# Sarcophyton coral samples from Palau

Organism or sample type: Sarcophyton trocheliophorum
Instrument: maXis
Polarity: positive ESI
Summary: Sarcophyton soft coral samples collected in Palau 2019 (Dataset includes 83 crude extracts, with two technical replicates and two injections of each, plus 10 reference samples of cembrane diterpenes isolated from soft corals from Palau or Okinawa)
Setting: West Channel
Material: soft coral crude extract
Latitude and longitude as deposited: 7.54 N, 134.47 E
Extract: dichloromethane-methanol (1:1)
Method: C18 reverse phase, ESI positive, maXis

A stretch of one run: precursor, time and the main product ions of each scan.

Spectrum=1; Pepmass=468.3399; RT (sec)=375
mass | Abund
98.9524 | 360
129.9748 | 80
154.9854 | 200
172.9972 | 100
294.3033 | 999
295.3075 | 296
312.3150 | 306
327.3141 | 128
425.2963 | 100
466.3202 | 80
$$$$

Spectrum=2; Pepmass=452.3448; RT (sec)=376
mass | Abund
126.0032 | 97
164.0232 | 100
165.0075 | 53
182.0358 | 91
280.2867 | 53
376.2898 | 299
377.2924 | 57
432.3180 | 999
433.3209 | 237
434.3315 | 150
$$$$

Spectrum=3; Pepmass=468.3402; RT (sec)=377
mass | Abund
98.9517 | 27
154.9852 | 59
294.3027 | 999
295.3063 | 203
296.3083 | 19
312.3145 | 244
313.3177 | 50
392.2852 | 59
448.3134 | 58
466.3240 | 78
$$$$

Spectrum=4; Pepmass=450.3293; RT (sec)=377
mass | Abund
108.9741 | 45
126.0033 | 77
164.0235 | 88
165.0072 | 50
182.0355 | 94
376.2891 | 248
377.2932 | 63
432.3180 | 999
433.3211 | 276
434.3307 | 122
$$$$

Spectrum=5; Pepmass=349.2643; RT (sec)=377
mass | Abund
107.0539 | 130
109.0340 | 134
119.0558 | 103
123.0517 | 999
133.0739 | 117
147.0910 | 128
179.1204 | 647
180.1235 | 115
293.1981 | 726
349.2643 | 715
$$$$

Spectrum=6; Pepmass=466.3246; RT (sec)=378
mass | Abund
84.0460 | 23
154.9853 | 59
294.3026 | 999
295.3062 | 245
296.3099 | 25
312.3143 | 245
313.3175 | 60
392.2849 | 56
448.3135 | 49
466.3249 | 76
$$$$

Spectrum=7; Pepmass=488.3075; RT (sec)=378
mass | Abund
120.9374 | 84
145.9718 | 45
176.9698 | 388
194.9829 | 64
365.2929 | 50
427.2531 | 71
445.2626 | 999
446.2667 | 285
447.2733 | 103
488.3036 | 93
$$$$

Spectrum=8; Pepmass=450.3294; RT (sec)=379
mass | Abund
126.0031 | 68
164.0222 | 103
165.0078 | 50
182.0360 | 124
358.2776 | 61
376.2895 | 244
377.2921 | 92
432.3183 | 999
433.3226 | 296
434.3328 | 177
$$$$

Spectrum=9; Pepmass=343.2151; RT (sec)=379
mass | Abund
157.0783 | 134
161.1093 | 128
171.0938 | 132
173.1135 | 125
185.1095 | 186
199.1268 | 140
283.2491 | 240
326.3274 | 155
341.1977 | 378
343.2133 | 999
$$$$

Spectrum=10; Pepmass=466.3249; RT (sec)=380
mass | Abund
154.9859 | 54
294.3028 | 999
295.3064 | 277
312.3149 | 238
313.3185 | 66
392.2854 | 60
448.3125 | 53
463.2383 | 58
464.2310 | 120
466.3237 | 82
$$$$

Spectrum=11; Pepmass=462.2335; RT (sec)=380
mass | Abund
288.1781 | 37
294.3037 | 624
295.3055 | 38
312.3142 | 122
336.3158 | 110
392.2850 | 60
398.2581 | 26
426.2576 | 119
448.3163 | 42
462.2333 | 999
$$$$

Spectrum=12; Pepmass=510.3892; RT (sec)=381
mass | Abund
86.0622 | 111
98.9538 | 17
104.0753 | 999
105.0786 | 57
124.9709 | 210
166.0376 | 41
184.0513 | 819
185.0542 | 58
508.3708 | 27
510.3881 | 658
$$$$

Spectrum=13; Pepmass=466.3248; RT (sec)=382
mass | Abund
154.9844 | 75
294.3020 | 999
295.3063 | 312
312.3150 | 232
313.3156 | 78
315.1495 | 54
392.2842 | 88
463.2368 | 77
464.2311 | 148
466.3249 | 84
$$$$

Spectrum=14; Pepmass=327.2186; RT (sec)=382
mass | Abund
105.0384 | 298
107.0552 | 351
119.0569 | 199
135.0885 | 198
145.0762 | 274
157.0790 | 242
159.0939 | 187
173.1091 | 233
325.2031 | 999
327.2194 | 931
$$$$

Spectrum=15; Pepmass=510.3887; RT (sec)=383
mass | Abund
86.0626 | 98
102.0590 | 55
104.0753 | 999
105.0781 | 97
124.9714 | 237
166.0386 | 49
184.0517 | 817
185.0553 | 65
508.3694 | 80
510.3878 | 674
$$$$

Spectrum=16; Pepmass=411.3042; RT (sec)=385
mass | Abund
111.0126 | 459
125.0306 | 612
135.0894 | 302
137.0327 | 999
163.0885 | 383
179.1211 | 808
181.0995 | 735
195.1181 | 339
305.1986 | 465
321.2291 | 401
$$$$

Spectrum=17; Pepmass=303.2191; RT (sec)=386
mass | Abund
93.0366 | 631
105.0385 | 825
107.0540 | 999
119.0566 | 680
121.0718 | 825
131.0580 | 518
135.0893 | 554
145.0757 | 848
147.0903 | 696
159.0924 | 537
$$$$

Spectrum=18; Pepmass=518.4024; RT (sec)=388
mass | Abund
86.0619 | 11
104.0753 | 439
105.0787 | 30
132.0740 | 141
133.0748 | 10
176.9696 | 8
194.9834 | 10
252.1310 | 8
429.2714 | 7
518.4021 | 999
$$$$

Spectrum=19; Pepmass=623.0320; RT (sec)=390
mass | Abund
393.9629 | 158
413.9690 | 103
415.9659 | 113
455.9824 | 144
475.9883 | 181
477.9857 | 310
540.0043 | 836
541.0063 | 111
558.0140 | 242
623.0317 | 999
$$$$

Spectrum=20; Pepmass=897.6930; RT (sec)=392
mass | Abund
75.0073 | 36
85.0666 | 19
93.0213 | 190
133.0219 | 27
225.2393 | 18
299.2819 | 51
317.2935 | 999
318.2971 | 219
319.2996 | 26
395.3082 | 49
$$$$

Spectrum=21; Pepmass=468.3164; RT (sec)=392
mass | Abund
205.1258 | 124
336.2684 | 999
336.7701 | 493
337.2720 | 114
339.2765 | 254
355.2437 | 118
373.2543 | 201
402.2924 | 491
402.7943 | 318
468.3159 | 154
$$$$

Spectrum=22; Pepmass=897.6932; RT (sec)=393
mass | Abund
75.0072 | 57
85.0667 | 27
93.0213 | 239
133.0217 | 45
229.0539 | 21
299.2819 | 58
317.2934 | 999
318.2973 | 210
395.3082 | 51
471.3230 | 20
$$$$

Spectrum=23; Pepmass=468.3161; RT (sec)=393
mass | Abund
205.1262 | 180
336.2681 | 999
336.7697 | 469
337.2712 | 110
339.2776 | 295
355.2429 | 118
373.2553 | 213
402.2921 | 433
402.7944 | 210
468.3155 | 126
$$$$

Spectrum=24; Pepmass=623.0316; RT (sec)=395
mass | Abund
393.9636 | 168
413.9702 | 88
415.9664 | 85
455.9818 | 120
475.9894 | 158
477.9845 | 288
540.0037 | 767
541.0070 | 90
558.0145 | 243
623.0309 | 999
$$$$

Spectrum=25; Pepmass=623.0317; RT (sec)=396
mass | Abund
393.9635 | 171
413.9698 | 118
415.9655 | 113
455.9820 | 169
475.9896 | 176
477.9844 | 308
540.0037 | 832
541.0060 | 97
558.0149 | 271
623.0318 | 999
$$$$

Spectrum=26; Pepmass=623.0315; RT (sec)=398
mass | Abund
331.9434 | 89
393.9621 | 146
413.9718 | 102
455.9826 | 147
475.9897 | 144
477.9852 | 300
540.0042 | 755
541.0056 | 98
558.0142 | 254
623.0315 | 999
$$$$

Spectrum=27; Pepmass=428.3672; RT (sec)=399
mass | Abund
84.9937 | 783
85.9972 | 37
95.0529 | 16
109.0703 | 13
144.0755 | 128
267.2538 | 52
285.2658 | 17
369.2906 | 196
370.2940 | 51
428.3676 | 999
$$$$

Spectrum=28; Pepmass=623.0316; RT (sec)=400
mass | Abund
393.9628 | 137
413.9697 | 90
415.9658 | 98
455.9820 | 127
475.9902 | 160
477.9851 | 268
540.0037 | 797
541.0063 | 105
558.0148 | 271
623.0319 | 999
$$$$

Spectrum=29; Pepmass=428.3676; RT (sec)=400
mass | Abund
84.9937 | 930
85.9973 | 42
95.0529 | 17
144.0756 | 135
145.0791 | 16
267.2544 | 42
285.2643 | 19
369.2914 | 202
370.2928 | 45
428.3675 | 999
$$$$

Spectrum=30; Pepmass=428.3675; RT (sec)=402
mass | Abund
84.9936 | 999
85.9968 | 43
95.0521 | 37
109.0703 | 26
144.0743 | 126
145.0782 | 23
267.2522 | 51
369.2924 | 199
370.2942 | 40
428.3662 | 971
$$$$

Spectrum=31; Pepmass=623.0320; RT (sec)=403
mass | Abund
393.9635 | 144
413.9715 | 107
415.9660 | 90
455.9826 | 130
475.9898 | 166
477.9855 | 296
540.0040 | 784
541.0074 | 95
558.0159 | 242
623.0323 | 999
$$$$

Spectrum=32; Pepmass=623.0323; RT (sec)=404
mass | Abund
331.9436 | 90
393.9627 | 189
413.9705 | 94
415.9670 | 115
455.9821 | 139
475.9898 | 184
477.9848 | 307
540.0042 | 802
558.0150 | 258
623.0317 | 999
$$$$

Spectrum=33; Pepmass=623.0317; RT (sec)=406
mass | Abund
393.9625 | 152
413.9701 | 101
415.9668 | 97
455.9832 | 141
475.9896 | 154
477.9854 | 272
540.0034 | 764
541.0049 | 96
558.0148 | 252
623.0315 | 999
$$$$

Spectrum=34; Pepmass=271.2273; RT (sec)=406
mass | Abund
95.0524 | 557
105.0381 | 785
107.0540 | 781
119.0556 | 767
121.0719 | 541
145.0746 | 473
147.0904 | 547
159.0925 | 999
161.1082 | 515
173.1108 | 435
$$$$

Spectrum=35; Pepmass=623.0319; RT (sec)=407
mass | Abund
393.9637 | 143
413.9711 | 100
415.9658 | 83
455.9821 | 142
475.9889 | 158
477.9844 | 277
540.0037 | 748
541.0071 | 82
558.0147 | 236
623.0313 | 999
$$$$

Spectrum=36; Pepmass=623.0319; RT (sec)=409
mass | Abund
393.9624 | 137
413.9689 | 97
415.9651 | 96
455.9826 | 141
475.9900 | 152
477.9849 | 288
540.0040 | 767
541.0049 | 91
558.0146 | 242
623.0319 | 999
$$$$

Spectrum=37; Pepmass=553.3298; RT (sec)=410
mass | Abund
121.0722 | 522
133.0732 | 454
157.0766 | 536
169.0777 | 508
171.0935 | 498
183.0952 | 469
195.0959 | 463
197.1129 | 475
211.1292 | 999
553.3298 | 774
$$$$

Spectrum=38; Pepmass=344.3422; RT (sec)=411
mass | Abund
105.0387 | 806
107.0557 | 676
119.0552 | 884
133.0723 | 653
145.0771 | 850
157.0771 | 657
159.0915 | 750
171.0939 | 772
187.1268 | 835
344.3384 | 999
$$$$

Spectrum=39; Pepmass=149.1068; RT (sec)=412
mass | Abund
77.0016 | 181
79.0188 | 261
91.0205 | 999
92.0244 | 136
93.0368 | 320
105.0381 | 577
107.0552 | 248
115.0246 | 209
117.0396 | 365
119.0567 | 504
$$$$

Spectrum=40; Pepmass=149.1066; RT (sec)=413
mass | Abund
77.0021 | 172
79.0182 | 165
91.0205 | 999
93.0361 | 459
103.0215 | 175
105.0381 | 670
107.0541 | 261
115.0245 | 184
117.0406 | 509
119.0563 | 385
$$$$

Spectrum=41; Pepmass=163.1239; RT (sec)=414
mass | Abund
79.0180 | 339
91.0205 | 912
93.0362 | 254
105.0386 | 999
107.0541 | 509
115.0240 | 265
117.0404 | 289
119.0563 | 785
131.0579 | 571
133.0736 | 266
$$$$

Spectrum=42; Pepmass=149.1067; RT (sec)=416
mass | Abund
77.0023 | 248
79.0187 | 259
81.0339 | 150
91.0206 | 999
92.0247 | 120
93.0363 | 225
105.0386 | 477
107.0539 | 212
117.0400 | 276
119.0557 | 264
$$$$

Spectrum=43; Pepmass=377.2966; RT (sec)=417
mass | Abund
95.0521 | 11
109.0336 | 44
123.0512 | 102
135.0526 | 18
179.1207 | 999
180.1241 | 117
193.1382 | 26
321.2304 | 37
359.2840 | 27
377.2961 | 290
$$$$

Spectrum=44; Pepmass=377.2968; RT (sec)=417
mass | Abund
95.0527 | 25
109.0340 | 51
121.0720 | 25
123.0514 | 219
179.1207 | 999
180.1238 | 103
321.2313 | 150
322.2344 | 31
359.2840 | 42
377.2967 | 400
$$$$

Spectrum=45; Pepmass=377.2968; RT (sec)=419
mass | Abund
109.0336 | 70
123.0515 | 857
124.0553 | 73
137.0688 | 90
179.1206 | 285
303.2196 | 71
321.2309 | 689
322.2346 | 146
359.2853 | 105
377.2964 | 999
$$$$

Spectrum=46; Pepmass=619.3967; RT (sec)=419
mass | Abund
313.2016 | 250
342.2063 | 191
393.9640 | 199
413.9706 | 148
455.9832 | 168
475.9892 | 201
477.9847 | 365
540.0032 | 999
558.0142 | 316
619.3957 | 196
$$$$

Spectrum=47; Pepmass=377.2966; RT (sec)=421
mass | Abund
95.0530 | 76
123.0514 | 867
124.0551 | 86
135.0529 | 86
137.0690 | 70
179.1207 | 363
321.2309 | 655
322.2349 | 142
359.2878 | 94
377.2968 | 999
$$$$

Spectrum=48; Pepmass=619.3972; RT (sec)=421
mass | Abund
331.9428 | 110
393.9626 | 189
413.9701 | 129
415.9657 | 125
455.9827 | 187
475.9901 | 207
477.9855 | 390
540.0039 | 999
558.0150 | 336
619.3945 | 99
$$$$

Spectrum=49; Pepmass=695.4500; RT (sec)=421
mass | Abund
301.1638 | 235
315.1450 | 301
317.1593 | 281
341.1993 | 321
343.1831 | 240
343.2136 | 839
357.1939 | 277
359.2107 | 999
375.2049 | 537
695.4497 | 336
$$$$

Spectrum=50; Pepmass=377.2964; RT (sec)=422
mass | Abund
121.0723 | 105
123.0510 | 835
179.1208 | 599
293.1650 | 133
311.1770 | 320
321.2312 | 714
322.2331 | 136
329.1897 | 139
359.2827 | 173
377.2961 | 999
$$$$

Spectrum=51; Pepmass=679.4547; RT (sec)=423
mass | Abund
341.2010 | 439
342.2064 | 468
343.2142 | 801
344.2198 | 241
357.1943 | 296
359.2102 | 999
373.1905 | 272
375.2053 | 290
677.4385 | 722
679.4553 | 798
$$$$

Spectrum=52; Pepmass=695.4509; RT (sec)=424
mass | Abund
315.1468 | 310
317.1597 | 643
341.1972 | 363
343.2145 | 999
357.1945 | 519
358.1994 | 294
359.2107 | 996
360.2142 | 367
375.2054 | 462
695.4561 | 336
$$$$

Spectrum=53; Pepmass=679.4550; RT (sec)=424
mass | Abund
317.1630 | 322
341.1985 | 490
342.2062 | 573
343.2138 | 899
357.1940 | 268
359.2094 | 999
375.2064 | 268
619.3979 | 471
677.4438 | 680
679.4548 | 712
$$$$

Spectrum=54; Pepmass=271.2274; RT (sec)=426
mass | Abund
81.0343 | 383
93.0362 | 448
105.0383 | 726
107.0544 | 697
119.0560 | 887
121.0722 | 443
133.0735 | 544
145.0750 | 516
147.0910 | 999
159.0925 | 422
$$$$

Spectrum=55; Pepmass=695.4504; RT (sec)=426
mass | Abund
301.1660 | 411
317.1613 | 500
341.1970 | 412
343.1786 | 504
343.2136 | 966
357.1938 | 494
358.2001 | 448
359.2103 | 999
375.2067 | 539
635.3903 | 421
$$$$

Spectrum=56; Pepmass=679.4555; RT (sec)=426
mass | Abund
317.1591 | 327
341.1989 | 434
342.2063 | 764
343.2138 | 999
357.1925 | 241
359.2102 | 662
619.3981 | 993
620.4026 | 436
677.4438 | 351
679.4556 | 739
$$$$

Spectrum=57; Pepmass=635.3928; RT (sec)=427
mass | Abund
299.1467 | 166
315.1443 | 365
315.1783 | 125
317.1612 | 122
341.1975 | 999
342.2021 | 266
343.2144 | 266
359.2077 | 126
633.4481 | 300
635.3921 | 367
$$$$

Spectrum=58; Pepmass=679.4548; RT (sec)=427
mass | Abund
204.0914 | 320
317.1604 | 341
341.1995 | 358
342.2055 | 848
343.2135 | 999
359.2107 | 443
619.3989 | 535
620.3975 | 301
677.4412 | 276
679.4569 | 416
$$$$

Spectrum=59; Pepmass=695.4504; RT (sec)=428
mass | Abund
315.1448 | 358
317.1614 | 520
341.1977 | 404
343.2142 | 999
357.1960 | 623
358.2020 | 334
359.2093 | 881
375.2057 | 499
635.3934 | 311
695.4526 | 332
$$$$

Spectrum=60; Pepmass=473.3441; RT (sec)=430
mass | Abund
68.9958 | 493
71.0475 | 174
85.0664 | 628
96.9957 | 999
103.0071 | 393
145.0238 | 424
157.0753 | 204
204.9678 | 197
412.2740 | 333
471.3283 | 515
$$$$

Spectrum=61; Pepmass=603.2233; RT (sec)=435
mass | Abund
498.2020 | 808
499.2086 | 811
500.2128 | 324
501.2202 | 172
527.2065 | 953
528.2068 | 257
529.2119 | 205
543.2041 | 147
601.3867 | 238
603.2233 | 999
$$$$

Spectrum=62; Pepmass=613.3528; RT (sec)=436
mass | Abund
121.0715 | 451
149.0702 | 386
157.0768 | 358
171.0956 | 315
211.1295 | 591
225.1459 | 424
319.1944 | 498
553.3290 | 999
554.3329 | 465
613.3497 | 295
$$$$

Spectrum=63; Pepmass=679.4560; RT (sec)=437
mass | Abund
317.1611 | 99
333.1564 | 169
341.1989 | 139
342.2063 | 139
343.2139 | 999
344.2177 | 215
359.2112 | 165
375.2061 | 110
677.4424 | 139
679.4561 | 223
$$$$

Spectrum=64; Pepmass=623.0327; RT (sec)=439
mass | Abund
393.9634 | 145
413.9707 | 96
415.9658 | 96
455.9828 | 127
475.9897 | 158
477.9846 | 287
540.0035 | 720
541.0060 | 86
558.0156 | 228
623.0318 | 999
$$$$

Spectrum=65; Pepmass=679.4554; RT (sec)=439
mass | Abund
333.1580 | 130
341.1974 | 123
342.2047 | 151
343.2142 | 999
344.2179 | 246
357.1942 | 130
359.2097 | 316
375.2054 | 111
677.4410 | 152
679.4532 | 206
$$$$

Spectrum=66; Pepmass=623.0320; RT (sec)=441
mass | Abund
393.9647 | 149
413.9712 | 98
415.9657 | 104
455.9831 | 123
475.9903 | 184
477.9847 | 273
540.0047 | 762
541.0057 | 87
558.0143 | 246
623.0322 | 999
$$$$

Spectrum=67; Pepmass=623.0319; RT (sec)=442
mass | Abund
393.9624 | 144
413.9701 | 94
415.9668 | 93
455.9823 | 131
475.9894 | 163
477.9855 | 279
540.0044 | 739
541.0079 | 85
558.0146 | 229
623.0319 | 999
$$$$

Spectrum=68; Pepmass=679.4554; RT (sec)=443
mass | Abund
317.1594 | 256
341.1988 | 439
342.2055 | 319
343.2135 | 999
344.2199 | 296
357.1943 | 297
359.2103 | 765
375.2061 | 357
677.4395 | 327
679.4568 | 847
$$$$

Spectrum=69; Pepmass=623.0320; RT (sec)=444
mass | Abund
393.9630 | 163
413.9698 | 106
415.9658 | 105
455.9820 | 134
475.9887 | 162
477.9856 | 314
540.0037 | 746
541.0046 | 90
558.0148 | 260
623.0311 | 999
$$$$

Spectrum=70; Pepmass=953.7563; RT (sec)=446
mass | Abund
75.0069 | 61
93.0213 | 290
133.0221 | 41
327.3137 | 46
345.3261 | 999
346.3303 | 241
423.3438 | 49
424.3215 | 32
499.3561 | 92
553.2547 | 47
$$$$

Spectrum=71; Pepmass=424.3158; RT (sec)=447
mass | Abund
136.0460 | 59
150.0637 | 40
178.0981 | 18
206.1318 | 20
220.1490 | 31
346.2979 | 15
360.3141 | 155
361.3184 | 39
409.2917 | 23
424.3155 | 999
$$$$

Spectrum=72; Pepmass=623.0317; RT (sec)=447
mass | Abund
393.9638 | 148
413.9709 | 87
415.9663 | 109
455.9825 | 138
475.9887 | 155
477.9852 | 299
540.0037 | 796
541.0057 | 90
558.0141 | 289
623.0317 | 999
$$$$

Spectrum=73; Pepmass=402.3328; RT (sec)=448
mass | Abund
108.0164 | 106
320.3202 | 17
338.3315 | 999
339.3351 | 212
340.3393 | 24
$$$$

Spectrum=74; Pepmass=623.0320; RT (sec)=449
mass | Abund
331.9434 | 98
393.9633 | 148
413.9691 | 102
415.9666 | 89
455.9829 | 163
475.9893 | 159
477.9857 | 298
540.0039 | 791
558.0157 | 273
623.0314 | 999
$$$$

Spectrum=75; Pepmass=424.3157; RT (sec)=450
mass | Abund
136.0466 | 85
150.0631 | 58
178.0991 | 24
206.1304 | 24
220.1491 | 38
290.2322 | 21
346.2947 | 22
360.3150 | 147
361.3178 | 22
424.3159 | 999
$$$$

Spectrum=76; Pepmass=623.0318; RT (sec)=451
mass | Abund
393.9629 | 178
413.9706 | 124
415.9657 | 105
455.9827 | 178
475.9900 | 175
477.9850 | 316
540.0040 | 813
541.0057 | 92
558.0146 | 273
623.0322 | 999
$$$$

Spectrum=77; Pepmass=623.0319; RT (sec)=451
mass | Abund
331.9428 | 95
393.9627 | 158
413.9704 | 122
415.9666 | 102
455.9829 | 147
475.9890 | 151
477.9847 | 307
540.0034 | 804
558.0151 | 284
623.0317 | 999
$$$$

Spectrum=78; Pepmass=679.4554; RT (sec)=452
mass | Abund
317.1603 | 710
333.1571 | 295
341.1989 | 435
342.2059 | 549
343.2145 | 999
357.1954 | 237
359.2104 | 890
360.2152 | 242
677.4417 | 319
679.4553 | 560
$$$$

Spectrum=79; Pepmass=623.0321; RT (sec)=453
mass | Abund
393.9632 | 162
413.9703 | 112
415.9659 | 105
455.9819 | 143
475.9900 | 172
477.9856 | 288
540.0036 | 773
541.0085 | 88
558.0140 | 253
623.0316 | 999
$$$$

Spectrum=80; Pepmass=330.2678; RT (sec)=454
mass | Abund
93.0362 | 635
105.0379 | 584
107.0545 | 950
119.0562 | 602
121.0715 | 719
133.0735 | 663
135.0897 | 717
147.0906 | 999
288.2551 | 583
330.2680 | 910
$$$$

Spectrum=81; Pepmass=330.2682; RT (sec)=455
mass | Abund
93.0362 | 579
107.0542 | 999
109.0703 | 553
119.0559 | 572
121.0720 | 543
133.0736 | 542
135.0892 | 678
147.0909 | 947
288.2555 | 679
330.2686 | 888
$$$$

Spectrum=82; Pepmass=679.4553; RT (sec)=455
mass | Abund
317.1607 | 214
341.1986 | 379
342.2060 | 622
343.2133 | 999
344.2163 | 226
357.1945 | 165
359.2099 | 817
360.2139 | 255
619.3952 | 224
679.4567 | 296
$$$$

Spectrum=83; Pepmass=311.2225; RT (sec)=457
mass | Abund
81.0349 | 105
95.0523 | 106
121.0726 | 107
123.0864 | 97
128.9938 | 83
147.0078 | 100
173.0855 | 240
182.0917 | 501
191.0988 | 105
311.2220 | 999
$$$$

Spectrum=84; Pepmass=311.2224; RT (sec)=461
mass | Abund
93.0365 | 181
107.0545 | 187
140.9978 | 286
145.0745 | 233
159.0093 | 192
164.0797 | 273
173.0873 | 538
182.0918 | 851
191.0987 | 281
311.2237 | 999
$$$$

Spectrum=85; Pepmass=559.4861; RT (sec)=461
mass | Abund
121.0718 | 954
123.0873 | 471
135.0887 | 547
147.0911 | 690
149.1062 | 854
175.1263 | 484
215.1607 | 571
271.2272 | 550
301.1969 | 999
559.4842 | 931
$$$$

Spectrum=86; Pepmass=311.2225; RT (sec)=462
mass | Abund
81.0351 | 79
105.0369 | 96
119.0572 | 95
152.9966 | 120
173.0865 | 260
182.0918 | 419
191.0964 | 133
268.2863 | 95
295.1789 | 88
311.2232 | 999
$$$$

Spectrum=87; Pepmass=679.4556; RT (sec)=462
mass | Abund
317.1610 | 128
341.1980 | 249
342.2057 | 230
343.2142 | 999
344.2183 | 186
359.2101 | 987
360.2147 | 261
619.3976 | 277
677.4410 | 129
679.4574 | 179
$$$$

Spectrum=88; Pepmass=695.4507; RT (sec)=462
mass | Abund
301.1651 | 434
315.1467 | 333
315.1804 | 260
317.1604 | 382
341.1989 | 444
343.1794 | 943
343.2142 | 999
357.1928 | 288
359.2101 | 419
375.2047 | 382
$$$$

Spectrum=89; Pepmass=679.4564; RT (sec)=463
mass | Abund
317.1604 | 127
341.1988 | 183
342.2068 | 257
343.2140 | 999
344.2181 | 199
359.2100 | 663
360.2144 | 173
619.3956 | 303
620.4007 | 149
679.4570 | 137
$$$$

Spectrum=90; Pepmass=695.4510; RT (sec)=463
mass | Abund
301.1650 | 470
315.1437 | 296
317.1597 | 382
341.1964 | 397
343.1794 | 623
343.2144 | 999
344.2161 | 254
357.1926 | 380
359.2073 | 335
375.2043 | 300
$$$$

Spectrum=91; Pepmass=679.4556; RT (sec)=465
mass | Abund
317.1611 | 218
341.1981 | 263
342.2054 | 442
343.2139 | 999
344.2174 | 198
359.2097 | 708
360.2123 | 206
375.2056 | 170
619.3959 | 373
679.4576 | 280
$$$$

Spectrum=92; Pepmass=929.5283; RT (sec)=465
mass | Abund
184.0514 | 7
566.5515 | 13
653.3159 | 67
654.3173 | 24
655.3228 | 6
679.3315 | 39
680.3347 | 14
767.4691 | 12
927.5657 | 6
929.5287 | 999
$$$$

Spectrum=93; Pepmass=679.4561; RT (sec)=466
mass | Abund
256.1750 | 388
317.1603 | 196
341.1988 | 267
342.2060 | 392
343.2146 | 911
344.2178 | 223
359.2104 | 999
360.2140 | 291
619.3981 | 374
620.3983 | 195
$$$$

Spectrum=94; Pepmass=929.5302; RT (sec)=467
mass | Abund
184.0514 | 34
451.2528 | 13
566.5564 | 15
653.3177 | 63
654.3192 | 21
679.3339 | 46
680.3346 | 12
767.4813 | 21
926.7162 | 13
929.5303 | 999
$$$$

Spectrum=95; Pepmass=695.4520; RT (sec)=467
mass | Abund
191.0468 | 225
301.1654 | 313
315.1463 | 270
315.1816 | 481
317.1609 | 327
341.1988 | 423
343.2138 | 999
357.1933 | 353
359.2097 | 459
375.2032 | 345
$$$$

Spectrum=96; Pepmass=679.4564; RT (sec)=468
mass | Abund
238.1632 | 170
256.1752 | 637
317.1617 | 148
341.1994 | 206
342.2056 | 296
343.2142 | 747
359.2104 | 999
360.2148 | 256
619.3975 | 307
620.4001 | 143
$$$$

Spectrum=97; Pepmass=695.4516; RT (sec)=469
mass | Abund
301.1654 | 273
315.1805 | 260
317.1609 | 383
327.2184 | 307
341.1985 | 456
343.2139 | 999
357.1922 | 227
359.2100 | 761
360.2146 | 231
375.2079 | 250
$$$$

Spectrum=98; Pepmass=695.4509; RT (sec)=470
mass | Abund
191.0470 | 295
301.1633 | 267
317.1609 | 269
327.2176 | 260
341.1976 | 710
342.2011 | 244
343.2137 | 999
344.2174 | 260
359.2089 | 630
375.2062 | 308
$$$$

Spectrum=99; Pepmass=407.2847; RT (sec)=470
mass | Abund
85.0697 | 36
98.9514 | 983
136.9723 | 36
154.9857 | 999
321.1956 | 69
339.2115 | 126
340.2175 | 44
357.2171 | 74
360.3144 | 66
391.3224 | 41
$$$$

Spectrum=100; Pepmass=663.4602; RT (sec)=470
mass | Abund
327.2173 | 332
341.1987 | 295
342.2046 | 240
343.2144 | 473
357.1929 | 244
359.2094 | 999
360.2144 | 267
603.4003 | 192
661.4456 | 481
663.4615 | 845
$$$$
